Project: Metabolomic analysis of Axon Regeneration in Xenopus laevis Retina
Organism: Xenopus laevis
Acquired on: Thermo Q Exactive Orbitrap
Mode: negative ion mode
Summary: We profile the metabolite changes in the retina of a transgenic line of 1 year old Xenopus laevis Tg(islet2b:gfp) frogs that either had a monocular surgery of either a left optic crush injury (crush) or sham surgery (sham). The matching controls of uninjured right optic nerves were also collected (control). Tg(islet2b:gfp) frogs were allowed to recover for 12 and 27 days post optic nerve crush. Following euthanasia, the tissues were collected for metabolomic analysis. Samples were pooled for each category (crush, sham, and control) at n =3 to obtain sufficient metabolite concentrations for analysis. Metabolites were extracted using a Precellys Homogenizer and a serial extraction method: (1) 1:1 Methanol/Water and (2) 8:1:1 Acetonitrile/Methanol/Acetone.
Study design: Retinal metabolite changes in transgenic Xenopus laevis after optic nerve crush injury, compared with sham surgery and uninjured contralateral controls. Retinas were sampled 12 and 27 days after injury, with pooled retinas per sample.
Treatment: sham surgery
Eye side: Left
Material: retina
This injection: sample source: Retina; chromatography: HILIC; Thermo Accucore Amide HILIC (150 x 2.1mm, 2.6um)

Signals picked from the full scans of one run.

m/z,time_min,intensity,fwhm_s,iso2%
260.8163,4.55,1.6e4,8,-
339.2001,4.55,1.5e4,8,-
321.1030,4.55,1.5e4,7,-
287.1517,4.55,1.5e4,8,-
316.9482,4.55,1.4e4,8,-
258.9848,4.55,1.4e4,7,-
182.8995,4.55,1.4e4,8,-
87.7119,4.55,1.4e4,5,-
789.4208,4.56,1.7e4,6,-
91.8757,4.56,1.5e4,7,-
227.8944,4.60,6.6e3,22,-
162.8320,4.60,4.9e3,7,-
112.9866,4.62,7.8e3,5,-
180.9887,4.63,5.1e3,6,-
208.0585,4.65,1.5e4,12,-
195.8395,4.65,1.3e4,14,-
195.7841,4.65,1.2e4,6,-
325.1848,4.65,9.5e3,8,-
172.0563,4.65,8.5e3,7,-
91.0045,4.69,4.0e4,7,-
156.0560,4.70,3.6e4,7,-
157.8624,4.70,2.5e4,5,-
108.9010,4.70,1.4e4,7,-
70.9449,4.70,1.2e4,8,-
118.0037,4.70,9.4e3,10,-
92.9269,4.72,8.4e4,3,-
155.8735,4.72,8.2e4,4,-
148.0067,4.72,7.9e4,4,-
223.8496,4.72,7.8e4,3,-
102.9558,4.72,7.8e4,4,-
169.8735,4.72,7.7e4,4,-
177.8444,4.72,7.3e4,4,-
179.9024,4.72,6.9e4,4,-
94.9240,4.72,6.5e4,3,-
209.0616,4.72,6.4e4,4,-
203.8443,4.72,6.3e4,3,-
260.1409,4.72,6.2e4,4,-
497.7272,4.72,6.2e4,4,-
194.1031,4.72,5.8e4,10,-
162.9817,4.72,5.6e4,30,-
